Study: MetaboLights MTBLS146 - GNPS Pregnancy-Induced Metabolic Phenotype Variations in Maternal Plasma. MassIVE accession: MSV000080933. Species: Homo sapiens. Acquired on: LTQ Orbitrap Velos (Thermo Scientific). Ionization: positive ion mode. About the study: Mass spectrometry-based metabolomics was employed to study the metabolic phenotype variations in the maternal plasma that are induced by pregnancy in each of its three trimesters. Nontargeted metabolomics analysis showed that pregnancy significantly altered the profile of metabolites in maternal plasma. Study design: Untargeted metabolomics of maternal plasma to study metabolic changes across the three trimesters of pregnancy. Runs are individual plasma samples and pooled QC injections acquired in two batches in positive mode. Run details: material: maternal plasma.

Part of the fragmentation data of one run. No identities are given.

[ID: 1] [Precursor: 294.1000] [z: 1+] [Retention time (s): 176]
132.082;18%,
133.097;8%,
160.045;100%,
161.053;62%,
247.122;7%,
248.176;10%
$$$$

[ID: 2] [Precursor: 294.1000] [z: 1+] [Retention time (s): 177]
132.108;18%,
133.106;10%,
160.082;100%,
161.054;78%,
247.174;6%,
248.142;12%
$$$$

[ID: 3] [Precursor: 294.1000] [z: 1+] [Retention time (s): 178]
132.107;17%,
133.078;10%,
160.054;100%,
161.042;78%,
247.105;5%,
248.143;12%
$$$$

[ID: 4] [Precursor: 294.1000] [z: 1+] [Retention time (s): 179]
132.084;19%,
133.093;10%,
160.099;100%,
161.058;82%,
247.177;6%,
248.135;12%
$$$$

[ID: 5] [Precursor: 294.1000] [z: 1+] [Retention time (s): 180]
132.102;18%,
133.101;10%,
160.060;100%,
161.047;73%,
247.122;6%,
248.139;11%
$$$$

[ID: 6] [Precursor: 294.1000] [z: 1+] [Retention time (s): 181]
132.082;16%,
133.084;8%,
160.071;100%,
161.042;64%,
247.102;7%,
248.142;10%
$$$$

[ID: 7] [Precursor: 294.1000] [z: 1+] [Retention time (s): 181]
132.100;20%,
133.104;11%,
134.074;1%,
160.071;100%,
161.062;80%,
247.156;6%,
248.145;12%
$$$$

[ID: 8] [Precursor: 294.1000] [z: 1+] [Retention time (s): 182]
132.128;19%,
133.108;10%,
160.065;100%,
161.056;73%,
247.146;6%,
248.138;11%
$$$$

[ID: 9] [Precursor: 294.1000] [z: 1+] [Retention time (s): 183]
132.115;18%,
133.102;10%,
160.077;100%,
161.055;76%,
247.149;6%,
248.145;12%
$$$$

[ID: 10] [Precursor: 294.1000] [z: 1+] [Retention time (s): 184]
132.082;17%,
133.093;8%,
160.085;100%,
161.060;64%,
247.124;7%,
248.120;10%
$$$$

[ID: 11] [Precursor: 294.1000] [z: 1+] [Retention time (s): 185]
132.102;18%,
133.091;8%,
160.067;100%,
161.041;61%,
247.115;6%,
248.122;9%
$$$$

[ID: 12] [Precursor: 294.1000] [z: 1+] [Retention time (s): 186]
132.091;19%,
133.095;12%,
160.073;100%,
161.066;88%,
247.120;5%,
248.187;13%
$$$$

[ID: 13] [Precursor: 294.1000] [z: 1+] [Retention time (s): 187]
86.093;1%,
132.112;18%,
133.117;10%,
160.112;100%,
161.043;73%,
247.135;6%,
248.122;11%
$$$$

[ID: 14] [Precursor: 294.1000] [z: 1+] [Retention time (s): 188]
132.090;17%,
133.093;8%,
160.115;100%,
161.065;63%,
247.191;7%,
248.225;9%
$$$$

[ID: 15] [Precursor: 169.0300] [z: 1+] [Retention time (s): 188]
125.154;2%,
126.054;11%,
127.103;5%,
137.084;1%,
141.030;100%,
142.054;4%,
151.011;7%,
152.013;35%
$$$$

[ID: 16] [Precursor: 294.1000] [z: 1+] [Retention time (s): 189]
132.054;18%,
133.100;8%,
160.069;100%,
161.069;60%,
247.132;7%,
248.125;10%
$$$$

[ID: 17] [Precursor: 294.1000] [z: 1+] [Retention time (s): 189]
132.088;17%,
133.076;9%,
160.077;100%,
161.055;68%,
247.118;7%,
248.125;10%
$$$$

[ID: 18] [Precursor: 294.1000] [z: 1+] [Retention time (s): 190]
132.132;18%,
133.102;11%,
160.072;100%,
161.063;73%,
247.161;5%,
248.141;11%
$$$$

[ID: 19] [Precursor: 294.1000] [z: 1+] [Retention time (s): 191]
132.068;18%,
133.054;6%,
160.040;100%,
161.028;51%,
247.103;8%,
248.167;8%
$$$$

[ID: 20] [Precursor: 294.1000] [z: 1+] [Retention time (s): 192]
132.089;18%,
133.068;9%,
160.063;100%,
161.055;62%,
247.129;7%,
248.140;10%
$$$$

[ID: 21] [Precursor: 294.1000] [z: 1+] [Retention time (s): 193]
132.090;18%,
133.104;9%,
160.060;100%,
161.060;77%,
247.143;6%,
248.143;11%
$$$$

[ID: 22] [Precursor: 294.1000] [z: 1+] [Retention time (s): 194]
132.058;19%,
133.072;8%,
160.037;100%,
161.043;60%,
247.087;7%,
248.106;9%
$$$$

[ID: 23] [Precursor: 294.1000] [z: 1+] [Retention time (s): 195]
132.103;18%,
133.078;9%,
160.032;100%,
161.058;60%,
247.150;7%,
248.130;7%
$$$$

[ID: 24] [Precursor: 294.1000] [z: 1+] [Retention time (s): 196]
132.092;16%,
133.093;5%,
160.065;100%,
161.067;44%,
247.111;7%,
248.143;7%
$$$$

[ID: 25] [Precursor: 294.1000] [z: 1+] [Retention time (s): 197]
132.114;18%,
133.133;7%,
160.110;100%,
161.091;57%,
247.145;6%,
248.125;8%
$$$$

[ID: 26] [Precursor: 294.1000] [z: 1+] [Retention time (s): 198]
132.108;19%,
133.107;10%,
160.126;100%,
161.049;79%,
247.125;5%,
248.115;12%
$$$$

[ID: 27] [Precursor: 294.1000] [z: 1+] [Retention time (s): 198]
132.120;18%,
133.108;10%,
160.096;100%,
161.069;66%,
247.127;6%,
248.134;12%
$$$$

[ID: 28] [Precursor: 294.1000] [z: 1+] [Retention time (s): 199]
132.081;15%,
133.076;7%,
160.068;100%,
161.045;56%,
247.121;7%,
248.143;9%
$$$$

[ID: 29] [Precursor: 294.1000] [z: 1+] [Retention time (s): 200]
132.103;18%,
133.083;10%,
160.054;100%,
161.053;74%,
247.148;7%,
248.156;12%
$$$$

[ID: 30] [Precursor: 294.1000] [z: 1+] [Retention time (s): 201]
132.087;18%,
133.072;11%,
160.052;100%,
161.063;75%,
247.129;7%,
248.105;11%
$$$$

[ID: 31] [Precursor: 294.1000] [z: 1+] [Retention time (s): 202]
132.112;20%,
133.107;9%,
160.107;100%,
161.091;69%,
247.148;7%,
248.166;11%
$$$$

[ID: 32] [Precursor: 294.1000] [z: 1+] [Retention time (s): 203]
132.093;18%,
133.059;9%,
160.055;100%,
161.050;73%,
247.138;6%,
248.145;11%
$$$$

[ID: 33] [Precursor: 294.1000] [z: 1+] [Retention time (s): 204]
132.098;19%,
133.111;11%,
160.101;100%,
161.068;79%,
247.176;6%,
248.144;13%
$$$$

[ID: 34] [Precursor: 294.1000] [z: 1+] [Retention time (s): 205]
132.085;18%,
133.107;8%,
160.047;100%,
161.039;66%,
247.140;6%,
248.110;9%
$$$$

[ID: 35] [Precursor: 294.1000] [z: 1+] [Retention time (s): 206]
132.090;17%,
133.093;10%,
160.087;100%,
161.050;78%,
247.146;6%,
248.147;13%
$$$$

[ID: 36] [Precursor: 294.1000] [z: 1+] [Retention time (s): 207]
132.081;18%,
133.176;7%,
160.084;100%,
161.068;53%,
247.125;6%,
248.137;8%
$$$$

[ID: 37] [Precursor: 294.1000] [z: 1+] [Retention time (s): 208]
132.073;17%,
133.084;9%,
160.066;100%,
161.030;65%,
247.109;7%,
248.107;9%
$$$$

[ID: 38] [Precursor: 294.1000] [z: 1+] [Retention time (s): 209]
86.122;1%,
132.070;18%,
133.054;7%,
160.040;100%,
161.054;53%,
247.113;7%,
248.107;7%
$$$$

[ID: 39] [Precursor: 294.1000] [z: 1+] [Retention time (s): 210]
132.110;18%,
133.108;7%,
160.086;100%,
161.078;54%,
247.120;6%,
248.152;9%
$$$$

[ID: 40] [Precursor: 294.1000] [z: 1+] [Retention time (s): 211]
132.072;18%,
133.108;8%,
160.083;100%,
161.058;54%,
247.146;7%,
248.129;7%
$$$$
